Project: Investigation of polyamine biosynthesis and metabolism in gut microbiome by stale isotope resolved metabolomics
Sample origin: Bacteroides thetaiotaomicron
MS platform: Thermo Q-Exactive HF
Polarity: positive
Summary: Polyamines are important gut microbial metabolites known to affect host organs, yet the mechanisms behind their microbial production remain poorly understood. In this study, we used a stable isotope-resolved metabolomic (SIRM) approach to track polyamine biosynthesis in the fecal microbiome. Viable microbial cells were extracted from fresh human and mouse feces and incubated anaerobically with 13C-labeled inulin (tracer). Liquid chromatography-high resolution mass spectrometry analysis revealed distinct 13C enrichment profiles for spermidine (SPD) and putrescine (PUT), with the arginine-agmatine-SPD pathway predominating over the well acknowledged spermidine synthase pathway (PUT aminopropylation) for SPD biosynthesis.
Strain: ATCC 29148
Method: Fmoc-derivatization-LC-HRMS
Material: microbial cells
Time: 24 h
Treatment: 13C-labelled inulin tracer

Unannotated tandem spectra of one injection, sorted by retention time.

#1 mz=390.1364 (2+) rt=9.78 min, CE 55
    56.9658 : 6
    61.2080 : 4
    68.7959 : 4
    71.6179 : 4
    71.6202 : 4
    120.0813 : 13
    121.0844 : 7
    178.0541 : 4
    178.0780 : 46
    179.0862 : 100
    180.0892 : 38
    181.0923 : 4
    189.0436 : 4
    202.9167 : 12
    202.9284 : 7
    207.0541 : 7
    214.3900 : 4
    225.3938 : 4
    241.0533 : 8
    255.0332 : 5
    273.0439 : 8
    304.8744 : 17

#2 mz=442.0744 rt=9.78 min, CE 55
    95.0861 : 2
    146.0603 : 4
    165.0702 : 100
    165.9716 : 2
    166.0731 : 4
    166.0786 : 3
    178.0779 : 47
    179.0861 : 53
    180.0893 : 5
    181.0651 : 3
    183.9821 : 3
    193.1015 : 9
    217.9902 : 2
    223.0210 : 2
    239.0156 : 27
    252.9952 : 3
    255.0108 : 3
    268.9899 : 15
    269.0260 : 4
    271.0054 : 6
    287.0005 : 6
    292.0057 : 2

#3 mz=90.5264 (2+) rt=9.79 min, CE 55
    51.5618 : 7
    56.9657 : 14
    62.0245 : 57
    65.0394 : 100
    66.1019 : 9
    66.1275 : 10
    68.7260 : 10
    71.4581 : 10
    71.6263 : 10
    72.0452 : 18
    77.7091 : 8
    81.2630 : 10
    87.0046 : 14
    97.4714 : 9
    113.9639 : 56
    115.9647 : 10
    131.9741 : 9
    144.5242 : 9
    153.4454 : 8

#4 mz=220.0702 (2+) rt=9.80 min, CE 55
    56.9657 : 3
    91.0548 : 7
    121.0652 : 3
    163.0068 : 2
    164.9998 : 3
    165.0229 : 2
    165.0704 : 2
    178.0779 : 60
    179.0859 : 100
    180.0892 : 13
    181.0172 : 3
    183.0331 : 5
    192.0334 : 77
    192.9948 : 5
    193.0370 : 6
    194.0491 : 11
    201.0436 : 4
    203.1433 : 3
    210.0439 : 30
    211.0480 : 2
    212.0596 : 5
    233.0601 : 6

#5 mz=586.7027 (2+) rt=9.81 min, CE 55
    110.0716 : 4
    120.0811 : 5
    121.0651 : 19
    167.0383 : 2
    176.0388 : 3
    177.0226 : 12
    178.0779 : 45
    179.0858 : 100
    180.0892 : 11
    195.0331 : 5
    220.0283 : 9
    222.0443 : 6
    223.0282 : 3
    241.0536 : 13
    248.0235 : 3
    253.0538 : 5
    255.0330 : 5
    259.0644 : 3
    266.0337 : 6
    271.0644 : 5
    273.0435 : 13
    291.0545 : 2

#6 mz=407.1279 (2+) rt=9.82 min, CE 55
    56.9656 : 9
    176.0387 : 4
    177.0226 : 15
    178.0544 : 4
    178.0780 : 72
    179.0860 : 100
    180.0891 : 14
    195.0335 : 6
    202.0183 : 3
    220.0285 : 8
    222.0441 : 10
    223.0283 : 3
    240.0546 : 4
    241.0538 : 12
    248.0235 : 3
    253.0539 : 4
    255.0332 : 5
    259.0647 : 4
    266.0344 : 6
    271.0645 : 4
    273.0433 : 11
    304.8761 : 8

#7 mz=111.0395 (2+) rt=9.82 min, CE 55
    65.8533 : 22
    65.8826 : 22
    68.6387 : 20
    68.9979 : 38
    69.0344 : 33
    69.0706 : 100
    70.9426 : 39
    73.2555 : 21
    74.3755 : 20
    78.9951 : 21
    84.0452 : 28
    88.0050 : 37
    88.9529 : 43
    90.4776 : 22
    92.6917 : 20
    96.5316 : 78
    97.0101 : 21
    105.5366 : 33
    115.9646 : 26
    166.5939 : 20
    172.4804 : 20
    206.7171 : 60

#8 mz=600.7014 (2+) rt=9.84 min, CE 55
    103.0547 : 3
    120.0811 : 28
    176.0385 : 4
    177.0225 : 15
    178.0779 : 51
    179.0858 : 100
    180.0891 : 11
    195.0331 : 7
    220.0284 : 11
    222.0439 : 8
    223.0281 : 4
    240.0545 : 3
    241.0536 : 16
    248.0232 : 6
    253.0538 : 8
    255.0331 : 6
    259.0643 : 4
    266.0337 : 9
    271.0643 : 7
    273.0435 : 17
    291.0540 : 3
    426.1014 : 3

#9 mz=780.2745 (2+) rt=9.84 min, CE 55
    120.0811 : 26
    121.0652 : 8
    176.0386 : 5
    177.0226 : 20
    178.0779 : 42
    179.0858 : 100
    180.0892 : 11
    189.0437 : 7
    195.0332 : 8
    220.0284 : 12
    222.0441 : 6
    241.0537 : 25
    248.0234 : 7
    253.0538 : 15
    255.0331 : 8
    259.0644 : 8
    266.0339 : 11
    271.0644 : 13
    273.0436 : 28
    274.0471 : 5
    291.0542 : 4
    426.1014 : 4

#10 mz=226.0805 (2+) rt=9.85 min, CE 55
    56.9656 : 59
    69.0707 : 8
    77.9060 : 9
    86.0971 : 9
    93.0705 : 6
    93.0821 : 6
    134.0965 : 6
    136.0996 : 9
    158.0270 : 6
    165.0700 : 13
    178.0779 : 60
    179.0859 : 85
    180.0891 : 14
    204.0333 : 23
    206.0661 : 32
    207.0692 : 6
    222.0440 : 100
    240.0545 : 13
    241.0153 : 8
    245.0603 : 9
    304.8635 : 26
    304.8857 : 12

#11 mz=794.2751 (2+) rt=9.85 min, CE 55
    120.0811 : 33
    165.0701 : 3
    176.0385 : 5
    177.0225 : 17
    178.0779 : 54
    179.0858 : 100
    180.0890 : 10
    195.0331 : 7
    202.0177 : 3
    220.0282 : 11
    222.0439 : 8
    223.0279 : 3
    241.0535 : 16
    248.0231 : 7
    253.0537 : 10
    255.0330 : 6
    259.0645 : 5
    266.0338 : 10
    271.0644 : 8
    273.0435 : 17
    291.0541 : 3
    426.1015 : 6

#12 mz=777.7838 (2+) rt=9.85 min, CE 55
    120.0811 : 29
    121.0846 : 3
    176.0384 : 4
    177.0225 : 13
    178.0779 : 51
    179.0858 : 100
    180.0891 : 18
    189.0436 : 4
    195.0331 : 5
    220.0282 : 9
    222.0440 : 5
    223.0287 : 3
    241.0536 : 18
    248.0232 : 5
    253.0538 : 10
    255.0331 : 5
    259.0644 : 5
    266.0338 : 10
    271.0642 : 10
    273.0435 : 16
    291.0539 : 3
    426.1010 : 4

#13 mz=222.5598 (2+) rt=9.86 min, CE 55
    56.9656 : 67
    58.0660 : 36
    91.0548 : 65
    92.0581 : 10
    118.0416 : 19
    119.0494 : 37
    121.0651 : 10
    135.0443 : 42
    149.0232 : 11
    163.0394 : 29
    164.9999 : 11
    165.0701 : 100
    167.0003 : 44
    168.0079 : 12
    178.0779 : 81
    179.0861 : 93
    180.0891 : 23
    196.0264 : 23
    202.6253 : 33
    225.0431 : 62
    227.0224 : 17
    304.8821 : 13

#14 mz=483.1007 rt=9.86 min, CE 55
    71.0463 : 3
    81.0706 : 4
    84.0814 : 6
    165.0701 : 93
    165.9713 : 3
    166.0722 : 3
    166.0787 : 5
    178.0779 : 43
    179.0858 : 100
    180.0892 : 12
    181.0656 : 4
    217.9902 : 3
    223.0206 : 3
    239.0155 : 28
    252.9957 : 3
    255.0111 : 5
    268.9898 : 18
    269.0266 : 7
    271.0056 : 7
    287.0005 : 6
    313.0681 : 3
    465.9189 : 2

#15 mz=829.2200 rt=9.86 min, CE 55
    165.0701 : 100
    166.0789 : 15
    178.0779 : 22
    179.0858 : 59
    180.0892 : 5
    181.0649 : 6
    183.9820 : 4
    217.9901 : 7
    223.0205 : 8
    239.0155 : 39
    255.0105 : 11
    257.0257 : 3
    264.0108 : 9
    268.9898 : 27
    269.0259 : 26
    271.0054 : 10
    287.0004 : 10
    292.0055 : 3
    292.0421 : 4
    294.0221 : 4
    313.0673 : 4
    325.0683 : 6

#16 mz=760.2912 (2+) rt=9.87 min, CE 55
    120.0811 : 14
    165.0702 : 3
    176.0384 : 3
    177.0227 : 7
    178.0780 : 49
    179.0859 : 100
    180.0892 : 11
    189.0435 : 8
    195.0333 : 3
    207.0543 : 3
    220.0284 : 5
    222.0441 : 4
    241.0537 : 14
    248.0234 : 3
    253.0540 : 9
    255.0334 : 4
    259.0642 : 5
    266.0337 : 5
    271.0644 : 10
    273.0437 : 16
    291.0543 : 4
    426.1012 : 3

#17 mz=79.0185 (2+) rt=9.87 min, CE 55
    53.0030 : 17
    53.0394 : 22
    56.9658 : 27
    67.5107 : 17
    68.3663 : 11
    71.1103 : 15
    71.1251 : 11
    71.1353 : 11
    71.2474 : 14
    71.2497 : 11
    71.2559 : 11
    76.5158 : 15
    77.0394 : 16
    77.4278 : 9
    79.0219 : 23
    82.6012 : 11
    88.3667 : 14
    90.9484 : 11
    95.0497 : 100
    103.8035 : 11
    105.0452 : 17

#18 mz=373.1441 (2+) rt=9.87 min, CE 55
    56.9658 : 4
    88.0764 : 9
    91.0552 : 6
    123.1173 : 3
    178.0779 : 50
    179.0859 : 100
    180.0889 : 11
    189.0435 : 9
    202.1562 : 6
    202.1680 : 9
    206.0706 : 3
    207.0547 : 4
    224.0820 : 3
    241.0546 : 7
    253.0542 : 4
    255.0337 : 4
    259.0642 : 4
    271.0645 : 5
    273.0426 : 8
    304.8612 : 4
    304.8824 : 6
    326.3434 : 5

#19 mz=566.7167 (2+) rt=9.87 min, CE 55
    84.0816 : 2
    86.0971 : 5
    120.0811 : 7
    177.0222 : 4
    178.0779 : 46
    179.0858 : 100
    180.0891 : 12
    189.0439 : 11
    207.0544 : 4
    220.0283 : 3
    222.0438 : 2
    223.0436 : 2
    241.0537 : 12
    253.0539 : 8
    255.0331 : 5
    259.0639 : 5
    266.0338 : 2
    271.0647 : 9
    273.0434 : 14
    274.0466 : 2
    291.0538 : 3
    296.0601 : 3

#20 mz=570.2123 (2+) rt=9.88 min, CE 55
    93.0705 : 2
    121.0651 : 24
    177.0225 : 8
    178.0779 : 48
    179.0859 : 100
    180.0893 : 13
    189.0436 : 5
    195.0332 : 3
    207.4655 : 2
    220.0283 : 4
    222.0442 : 2
    241.0538 : 16
    242.0574 : 3
    253.0534 : 7
    255.0333 : 4
    259.0644 : 4
    266.0335 : 3
    271.0637 : 8
    273.0439 : 14
    291.0546 : 3
    296.0608 : 3
    304.8683 : 2

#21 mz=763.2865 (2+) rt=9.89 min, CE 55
    120.0811 : 10
    121.0651 : 7
    165.0701 : 3
    176.0384 : 3
    177.0226 : 9
    178.0779 : 41
    179.0858 : 100
    180.0891 : 12
    189.0436 : 3
    195.0329 : 3
    220.0285 : 6
    222.0439 : 4
    241.0536 : 17
    248.0233 : 3
    253.0537 : 9
    255.0328 : 6
    259.0644 : 5
    266.0340 : 5
    271.0643 : 8
    273.0436 : 18
    291.0547 : 3
    296.0596 : 3

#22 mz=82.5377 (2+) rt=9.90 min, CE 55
    55.0551 : 19
    56.9657 : 100
    58.5054 : 5
    60.9586 : 3
    62.0247 : 4
    67.5107 : 15
    68.5733 : 3
    71.0299 : 26
    71.3506 : 3
    72.0286 : 4
    74.4568 : 3
    76.5159 : 6
    77.4473 : 3
    79.0185 : 8
    80.0350 : 12
    80.8314 : 3
    82.5378 : 9
    88.0238 : 6
    100.0249 : 10
    118.0352 : 3
    128.9906 : 3
    150.2315 : 3

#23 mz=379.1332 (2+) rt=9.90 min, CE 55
    56.9658 : 3
    60.8458 : 3
    65.7339 : 3
    81.0706 : 3
    95.0862 : 3
    105.0706 : 3
    107.0859 : 4
    119.0856 : 3
    121.1017 : 4
    133.1015 : 4
    145.0498 : 3
    178.0779 : 65
    179.0860 : 100
    180.0890 : 18
    186.5536 : 3
    192.0334 : 23
    194.0492 : 34
    210.0440 : 9
    212.0597 : 22
    235.0759 : 4
    304.8690 : 15
    371.7173 : 2

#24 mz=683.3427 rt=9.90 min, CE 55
    70.0658 : 21
    87.9318 : 6
    138.0527 : 56
    154.0840 : 14
    175.1956 : 5
    178.0779 : 52
    179.0860 : 100
    180.0888 : 13
    206.9965 : 7
    207.0062 : 9
    235.1054 : 18
    251.1370 : 43
    263.0688 : 6
    277.1159 : 8
    302.1839 : 6
    304.8734 : 10
    348.1898 : 23
    374.1689 : 6
    376.1531 : 10
    393.2119 : 5
    396.3677 : 5
    473.2047 : 20

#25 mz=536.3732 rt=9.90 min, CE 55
    79.9286 : 2
    84.0815 : 3
    86.0606 : 3
    130.0650 : 3
    175.1805 : 2
    178.0779 : 56
    179.0858 : 100
    180.0891 : 11
    211.9417 : 2
    233.8345 : 2
    284.2943 : 3

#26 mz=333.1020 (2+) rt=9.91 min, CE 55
    56.9657 : 4
    81.0704 : 2
    82.0659 : 1
    110.0605 : 41
    111.0640 : 4
    176.0385 : 2
    177.0228 : 1
    178.0544 : 3
    178.0779 : 47
    179.0859 : 100
    180.0891 : 18
    195.0336 : 1
    196.0647 : 1
    203.0904 : 2
    203.1023 : 3
    222.0441 : 5
    240.0546 : 2
    241.0541 : 2
    271.0643 : 1
    273.0443 : 2
    304.8581 : 1
    304.8799 : 2

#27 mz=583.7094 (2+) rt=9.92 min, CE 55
    120.0811 : 17
    176.0385 : 3
    177.0225 : 11
    178.0779 : 49
    179.0858 : 100
    180.0891 : 11
    189.0437 : 5
    195.0333 : 4
    207.0547 : 3
    220.0281 : 7
    222.0438 : 6
    223.0420 : 2
    241.0537 : 15
    248.0235 : 3
    253.0539 : 9
    255.0330 : 5
    259.0638 : 4
    266.0338 : 6
    271.0642 : 10
    273.0437 : 17
    291.0541 : 4
    340.3568 : 2

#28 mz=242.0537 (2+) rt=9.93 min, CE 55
    72.9380 : 5
    90.9483 : 3
    91.0549 : 20
    104.9083 : 3
    107.0495 : 3
    120.0811 : 4
    134.0963 : 3
    149.0049 : 4
    165.0001 : 18
    165.0701 : 3
    166.9797 : 4
    178.0780 : 78
    178.9789 : 3
    179.0861 : 100
    180.0893 : 15
    180.9949 : 3
    192.0113 : 3
    192.9946 : 5
    205.2431 : 6
    219.0088 : 4
    272.4424 : 3
    304.8655 : 4

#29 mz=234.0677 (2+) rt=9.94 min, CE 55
    56.9656 : 15
    177.0226 : 3
    177.0700 : 1
    178.0779 : 62
    179.0859 : 100
    180.0891 : 14
    186.0229 : 3
    195.0331 : 1
    204.0334 : 28
    205.0370 : 3
    222.0440 : 68
    223.0476 : 6
    227.0496 : 3
    240.0545 : 9
    241.0574 : 1
    245.0600 : 6

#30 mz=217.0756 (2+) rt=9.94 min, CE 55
    56.9657 : 36
    84.9604 : 1
    91.0550 : 1
    138.9946 : 3
    140.0388 : 2
    141.9954 : 1
    142.0545 : 1
    158.0493 : 6
    160.0647 : 8
    170.0491 : 4
    176.0604 : 1
    178.0779 : 55
    179.0859 : 100
    180.0892 : 13
    181.0652 : 1
    183.0810 : 1
    188.0596 : 9
    189.0635 : 1
    206.0703 : 3
    211.0760 : 1
    224.0811 : 2
    273.0437 : 1

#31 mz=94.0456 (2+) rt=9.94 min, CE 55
    53.0394 : 36
    58.7003 : 12
    61.0650 : 10
    65.7762 : 10
    66.0795 : 10
    67.0550 : 32
    69.7623 : 11
    71.0299 : 32
    77.0393 : 13
    82.5377 : 19
    86.4137 : 10
    91.0018 : 19
    91.0548 : 100
    92.0001 : 12
    92.0581 : 12
    105.0453 : 33
    121.9581 : 32
    123.9553 : 14
    130.9584 : 44
    132.9556 : 19
    148.9689 : 46
    150.9661 : 25

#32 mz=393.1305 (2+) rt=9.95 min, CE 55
    56.9656 : 17
    121.0651 : 4
    176.0384 : 4
    177.0226 : 3
    178.0543 : 11
    178.0780 : 60
    179.0859 : 100
    180.0890 : 12
    183.0337 : 3
    189.0436 : 3
    196.0648 : 4
    201.0439 : 2
    204.0338 : 2
    222.0441 : 20
    240.0544 : 9
    241.0538 : 8
    245.0609 : 3
    253.0542 : 2
    255.0326 : 3
    259.0652 : 3
    273.0437 : 11
    291.0548 : 2

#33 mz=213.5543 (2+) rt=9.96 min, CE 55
    56.9657 : 22
    84.6803 : 1
    132.4282 : 2
    134.0843 : 1
    177.0227 : 3
    177.0699 : 2
    178.0780 : 91
    179.0862 : 100
    180.0892 : 16
    186.0230 : 2
    203.8966 : 4
    203.9082 : 3
    204.0335 : 33
    205.0367 : 3
    222.0441 : 77
    223.0474 : 8
    227.0495 : 4
    240.0549 : 11
    245.0604 : 7
    252.9816 : 1
    304.8653 : 4
    384.5052 : 1

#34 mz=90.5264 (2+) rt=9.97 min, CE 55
    56.9656 : 16
    58.7895 : 10
    62.0245 : 13
    65.0394 : 54
    66.1195 : 10
    68.6787 : 10
    68.6952 : 10
    71.5058 : 9
    71.5808 : 10
    72.0452 : 47
    72.9380 : 18
    76.5158 : 13
    81.1799 : 11
    87.0047 : 30
    87.5063 : 12
    88.0048 : 19
    96.0101 : 12
    113.9641 : 100
    115.9644 : 39
    131.9745 : 38
    154.9906 : 10
    163.5809 : 9

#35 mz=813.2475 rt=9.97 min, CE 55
    56.9656 : 55
    167.0383 : 11
    177.0225 : 88
    178.0780 : 34
    179.0859 : 54
    195.0331 : 55
    218.0492 : 10
    220.0284 : 45
    223.0283 : 17
    223.0436 : 11
    241.0536 : 87
    243.0445 : 12
    248.0233 : 13
    253.0540 : 22
    255.0329 : 23
    259.0644 : 29
    264.0693 : 13
    266.0338 : 25
    271.0642 : 20
    273.0435 : 100
    291.0543 : 21
    296.0596 : 13

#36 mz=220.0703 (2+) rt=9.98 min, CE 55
    56.9656 : 3
    91.0548 : 5
    121.0651 : 3
    163.0071 : 2
    165.0000 : 3
    178.0779 : 59
    179.0859 : 100
    180.0891 : 13
    181.0174 : 3
    183.0331 : 5
    184.0045 : 2
    192.0334 : 78
    192.9948 : 3
    193.0368 : 5
    194.0491 : 9
    201.0437 : 4
    203.1433 : 3
    210.0440 : 31
    211.0477 : 2
    212.0596 : 6
    233.0599 : 4
    241.0537 : 2

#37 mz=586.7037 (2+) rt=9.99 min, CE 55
    120.0812 : 4
    121.0652 : 21
    176.0387 : 4
    177.0225 : 12
    178.0545 : 3
    178.0779 : 45
    179.0859 : 100
    180.0893 : 13
    195.0329 : 6
    202.9012 : 3
    202.9133 : 4
    220.0283 : 9
    222.0435 : 6
    241.0538 : 12
    248.0237 : 3
    253.0535 : 5
    255.0332 : 3
    259.0645 : 5
    266.0343 : 7
    271.0637 : 6
    273.0435 : 11
    304.8758 : 5

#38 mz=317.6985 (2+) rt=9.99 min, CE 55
    56.9656 : 95
    81.0705 : 25
    88.0221 : 16
    93.0704 : 23
    95.0861 : 24
    96.0447 : 34
    97.9918 : 30
    98.9847 : 22
    105.0703 : 18
    107.0860 : 23
    109.1015 : 18
    116.0021 : 16
    121.1016 : 17
    123.1170 : 12
    145.1012 : 16
    178.0780 : 59
    179.0858 : 100
    180.0891 : 25
    206.8854 : 15
    229.1422 : 13
    238.1474 : 28
    249.6559 : 15

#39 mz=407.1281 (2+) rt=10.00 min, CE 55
    56.9656 : 10
    165.0701 : 4
    176.0387 : 2
    177.0225 : 13
    178.0543 : 4
    178.0779 : 67
    179.0859 : 100
    180.0891 : 13
    195.0333 : 5
    202.0181 : 2
    220.0284 : 8
    222.0439 : 10
    240.0549 : 3
    241.0535 : 12
    248.0233 : 3
    253.0536 : 4
    255.0327 : 5
    259.0643 : 4
    266.0339 : 5
    271.0643 : 4
    273.0439 : 11
    291.0546 : 3

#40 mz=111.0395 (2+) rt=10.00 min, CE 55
    55.0551 : 48
    65.9012 : 28
    65.9938 : 28
    67.0551 : 28
    68.4943 : 32
    68.9979 : 39
    69.0707 : 49
    70.9426 : 100
    87.0047 : 38
    87.5261 : 28
    88.0048 : 35
    88.9530 : 54
    93.0704 : 29
    96.5314 : 88
    97.0103 : 44
    99.5129 : 41
    104.0992 : 29
    105.0036 : 68
    105.5366 : 82
    115.9643 : 41
    129.3671 : 33
    221.1194 : 28

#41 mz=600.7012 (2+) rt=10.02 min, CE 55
    120.0811 : 31
    176.0385 : 3
    177.0226 : 13
    178.0544 : 2
    178.0779 : 50
    179.0858 : 100
    180.0891 : 14
    195.0330 : 6
    203.3118 : 2
    220.0282 : 10
    222.0439 : 7
    223.0280 : 3
    241.0536 : 14
    248.0233 : 5
    253.0536 : 6
    255.0329 : 4
    259.0643 : 4
    266.0338 : 7
    271.0641 : 6
    273.0436 : 16
    291.0536 : 3
    426.1012 : 3

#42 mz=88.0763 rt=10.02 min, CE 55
    65.9356 : 1
    70.0659 : 1
    78.0114 : 1
    81.0537 : 1
    81.0564 : 1
    88.0763 : 100

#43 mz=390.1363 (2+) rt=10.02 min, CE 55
    56.9657 : 9
    71.4048 : 2
    120.0809 : 5
    149.0234 : 8
    177.0222 : 6
    178.0545 : 2
    178.0780 : 66
    179.0861 : 100
    180.0892 : 22
    189.0435 : 7
    202.2840 : 16
    220.0282 : 4
    222.0435 : 4
    223.0441 : 2
    241.0538 : 11
    253.0536 : 7
    255.0328 : 4
    259.0648 : 4
    271.0643 : 7
    273.0437 : 15
    291.0539 : 3
    304.8746 : 10

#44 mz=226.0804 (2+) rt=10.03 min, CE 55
    56.9656 : 75
    69.0707 : 9
    84.9604 : 10
    95.0135 : 8
    125.0713 : 7
    134.0967 : 10
    159.0805 : 10
    165.0703 : 8
    178.0779 : 76
    179.0861 : 100
    180.0889 : 18
    181.0652 : 12
    184.1002 : 7
    203.5177 : 20
    204.0333 : 33
    206.0664 : 50
    207.1384 : 15
    222.0439 : 100
    240.0550 : 16
    241.0160 : 8
    245.0598 : 13
    304.8698 : 13

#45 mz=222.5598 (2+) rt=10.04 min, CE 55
    56.9656 : 24
    58.0660 : 10
    91.0548 : 22
    119.0494 : 17
    135.0442 : 15
    149.0236 : 11
    163.0394 : 15
    165.0001 : 7
    165.0701 : 24
    167.0002 : 36
    168.0084 : 12
    178.0778 : 65
    179.0008 : 9
    179.0860 : 96
    180.0891 : 15
    196.0265 : 13
    202.8557 : 8
    202.8672 : 17
    214.0368 : 7
    225.0431 : 100
    227.0222 : 38
    304.8738 : 20

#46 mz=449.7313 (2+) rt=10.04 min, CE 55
    81.0706 : 2
    95.0861 : 2
    165.0701 : 9
    178.0542 : 2
    178.0780 : 30
    179.0858 : 100
    180.0891 : 13
    202.4248 : 3
    202.4370 : 3
    210.1857 : 5
    222.0442 : 3
    239.0158 : 2
    268.9897 : 2
    269.0263 : 1
    304.8745 : 4

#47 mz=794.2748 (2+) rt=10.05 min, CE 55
    120.0812 : 26
    146.0605 : 3
    165.0699 : 8
    176.0386 : 4
    177.0227 : 15
    178.0780 : 49
    179.0859 : 100
    180.0891 : 11
    195.0332 : 4
    220.0284 : 10
    222.0440 : 4
    241.0537 : 11
    248.0236 : 6
    253.0537 : 7
    255.0331 : 4
    259.0647 : 5
    266.0332 : 7
    268.9897 : 3
    269.0263 : 6
    271.0642 : 6
    273.0439 : 15
    426.1007 : 4

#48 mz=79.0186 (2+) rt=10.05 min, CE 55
    53.0031 : 28
    54.9818 : 23
    55.8889 : 19
    56.9657 : 100
    65.8042 : 19
    68.4078 : 23
    68.4269 : 23
    68.4878 : 21
    71.3244 : 21
    71.3781 : 22
    72.9379 : 48
    73.9811 : 25
    76.5158 : 38
    77.4374 : 20
    79.0219 : 32
    84.5009 : 21
    84.5101 : 20
    88.0237 : 22
    88.5822 : 23
    90.9485 : 31
    95.0497 : 90
    113.9640 : 45

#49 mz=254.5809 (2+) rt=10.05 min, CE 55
    56.9656 : 12
    130.0656 : 2
    165.0703 : 3
    177.0226 : 2
    178.0779 : 54
    179.0859 : 100
    180.0890 : 17
    183.0806 : 2
    186.0235 : 2
    195.0684 : 3
    196.0759 : 2
    204.0335 : 27
    208.0639 : 4
    211.0756 : 1
    222.0440 : 70
    223.0478 : 7
    227.0501 : 4
    240.0544 : 9
    243.0445 : 1
    245.0600 : 9
    261.0541 : 1
    273.0436 : 1

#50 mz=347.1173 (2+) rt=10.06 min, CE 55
    56.9657 : 9
    57.1428 : 2
    68.4449 : 2
    74.2500 : 2
    74.2770 : 2
    81.0706 : 3
    88.0763 : 3
    95.0861 : 2
    124.0762 : 8
    124.7217 : 3
    176.0385 : 3
    178.0542 : 3
    178.0780 : 59
    179.0860 : 100
    180.0893 : 18
    181.0924 : 4
    194.3881 : 2
    207.3397 : 4
    222.0444 : 9
    245.3647 : 3
    298.3105 : 4
    381.1738 : 2

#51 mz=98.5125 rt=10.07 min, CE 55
    56.9431 : 8
    56.9657 : 100
    57.9206 : 3
    57.9357 : 7
    70.0658 : 6
    72.9378 : 7
    90.9482 : 5

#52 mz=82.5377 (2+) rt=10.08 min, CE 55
    55.0551 : 13
    56.0504 : 6
    56.9656 : 100
    58.5055 : 6
    60.9585 : 4
    63.6562 : 3
    67.5106 : 22
    68.8232 : 3
    68.8912 : 3
    68.9304 : 3
    70.0133 : 4
    71.0298 : 30
    72.0286 : 5
    76.5159 : 17
    78.0376 : 3
    79.0186 : 5
    80.0351 : 9
    82.5377 : 5
    85.5890 : 3
    100.0250 : 12
    118.0354 : 3
    128.7741 : 3

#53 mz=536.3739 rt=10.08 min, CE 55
    56.0504 : 3
    57.0707 : 3
    62.9868 : 2
    65.9175 : 2
    66.0179 : 2
    70.0659 : 3
    178.0780 : 58
    179.0860 : 100
    180.0892 : 8
    207.9534 : 2
    259.0648 : 2
    284.2953 : 3
    296.2961 : 2
    304.8808 : 4

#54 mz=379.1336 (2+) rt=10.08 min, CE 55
    56.9657 : 4
    68.4084 : 3
    81.0707 : 6
    119.0863 : 3
    123.1171 : 3
    145.0500 : 4
    178.0780 : 62
    179.0859 : 100
    180.0891 : 16
    192.0336 : 21
    194.0489 : 25
    206.6700 : 3
    206.6797 : 5
    210.0441 : 9
    212.0595 : 13
    235.0757 : 3
    238.0390 : 5
    241.0537 : 3
    273.0435 : 3
    365.7593 : 2
    579.0313 : 3
    721.2968 : 3

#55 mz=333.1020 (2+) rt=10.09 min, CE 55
    56.9656 : 9
    81.0705 : 3
    88.0763 : 4
    110.0605 : 12
    164.0233 : 2
    176.0388 : 2
    177.0222 : 3
    178.0542 : 6
    178.0780 : 61
    179.0859 : 100
    180.0892 : 16
    196.0649 : 2
    202.8887 : 2
    202.9000 : 8
    212.2373 : 6
    220.0284 : 4
    222.0441 : 11
    230.2474 : 3
    240.0542 : 3
    241.0545 : 4
    273.0436 : 5
    304.8743 : 6

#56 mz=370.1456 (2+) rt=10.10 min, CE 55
    57.0707 : 3
    67.0550 : 3
    81.0706 : 4
    83.0500 : 4
    84.0814 : 6
    102.0919 : 6
    122.0275 : 3
    123.1175 : 4
    129.1025 : 4
    145.0497 : 3
    165.0702 : 4
    178.0779 : 49
    179.0859 : 100
    180.0891 : 12
    202.1076 : 3
    205.5058 : 5
    241.0738 : 3
    296.1280 : 10
    304.8704 : 5
    312.2986 : 5
    321.1243 : 5
    339.1345 : 7

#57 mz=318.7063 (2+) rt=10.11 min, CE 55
    56.9656 : 100
    67.0550 : 9
    81.0706 : 24
    93.0706 : 20
    95.0861 : 25
    97.9919 : 22
    105.0704 : 13
    107.0860 : 22
    109.1017 : 18
    116.0023 : 13
    119.0860 : 15
    121.1016 : 15
    133.1015 : 9
    135.1170 : 11
    147.1171 : 9
    159.1173 : 9
    161.1326 : 9
    178.0780 : 55
    179.0859 : 70
    180.0895 : 11
    203.4542 : 13
    239.1556 : 9

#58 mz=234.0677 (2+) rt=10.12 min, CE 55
    56.9656 : 18
    107.0496 : 1
    130.0653 : 2
    165.0702 : 1
    176.0385 : 1
    177.0228 : 2
    177.0701 : 1
    178.0540 : 1
    178.0779 : 67
    179.0858 : 100
    180.0891 : 14
    186.0231 : 2
    204.0334 : 27
    205.0372 : 2
    222.0439 : 69
    223.0475 : 5
    227.0497 : 3
    240.0545 : 9
    241.0551 : 1
    245.0599 : 8
    273.0437 : 2

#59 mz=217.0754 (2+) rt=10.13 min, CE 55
    56.9656 : 31
    81.0706 : 2
    91.0549 : 2
    95.0862 : 2
    105.0339 : 2
    105.0704 : 2
    138.9948 : 7
    140.0389 : 1
    141.9951 : 3
    158.0491 : 4
    160.0649 : 6
    164.0232 : 1
    170.0490 : 5
    177.0704 : 2
    178.0780 : 52
    179.0859 : 100
    180.0891 : 13
    188.0597 : 7
    206.0706 : 2
    211.0759 : 1
    224.0810 : 1
    229.0859 : 1

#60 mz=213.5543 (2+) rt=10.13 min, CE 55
    56.9656 : 23
    65.8242 : 2
    71.3843 : 2
    74.3740 : 2
    84.9603 : 3
    88.5339 : 2
    177.0228 : 2
    178.0780 : 93
    179.0861 : 100
    180.0891 : 12
    186.0232 : 3
    203.9033 : 7
    204.0334 : 32
    205.0373 : 2
    222.0440 : 76
    223.0471 : 7
    227.0502 : 3
    240.0542 : 10
    245.0601 : 8
    263.0710 : 2
    304.8611 : 3
    304.8814 : 3

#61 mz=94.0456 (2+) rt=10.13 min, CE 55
    53.0394 : 44
    60.0796 : 15
    65.5579 : 15
    65.6105 : 16
    67.0550 : 59
    71.0298 : 46
    74.1465 : 15
    77.0394 : 20
    77.2514 : 15
    80.6900 : 15
    91.0018 : 68
    91.0549 : 100
    96.0453 : 18
    96.0529 : 24
    105.0453 : 32
    120.4332 : 15
    121.9582 : 69
    130.9586 : 64
    132.9555 : 33
    148.9690 : 92
    150.9660 : 30
    171.9849 : 51

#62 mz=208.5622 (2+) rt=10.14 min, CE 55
    56.9656 : 11
    70.0659 : 4
    81.0705 : 3
    93.0706 : 3
    107.0497 : 6
    117.9599 : 3
    149.0598 : 3
    152.0625 : 6
    153.0701 : 33
    154.0178 : 15
    165.0703 : 5
    172.0283 : 23
    178.0780 : 50
    179.0860 : 94
    180.0812 : 3
    180.0890 : 12
    181.0650 : 100
    190.0387 : 9
    192.0338 : 6
    195.0447 : 3
    203.8152 : 8
    304.8705 : 5

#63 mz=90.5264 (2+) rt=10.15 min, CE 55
    56.9657 : 2
    63.3465 : 2
    65.0394 : 7
    65.7441 : 2
    65.7925 : 3
    67.5109 : 2
    71.2358 : 2
    71.3818 : 2
    71.3865 : 2
    72.0452 : 100
    72.9379 : 5
    73.0485 : 4
    76.5159 : 3
    84.6471 : 2
    87.0046 : 6
    96.0099 : 2
    98.5121 : 2
    113.9641 : 26
    115.9644 : 4
    131.9745 : 10
    156.5544 : 2
    156.9912 : 2
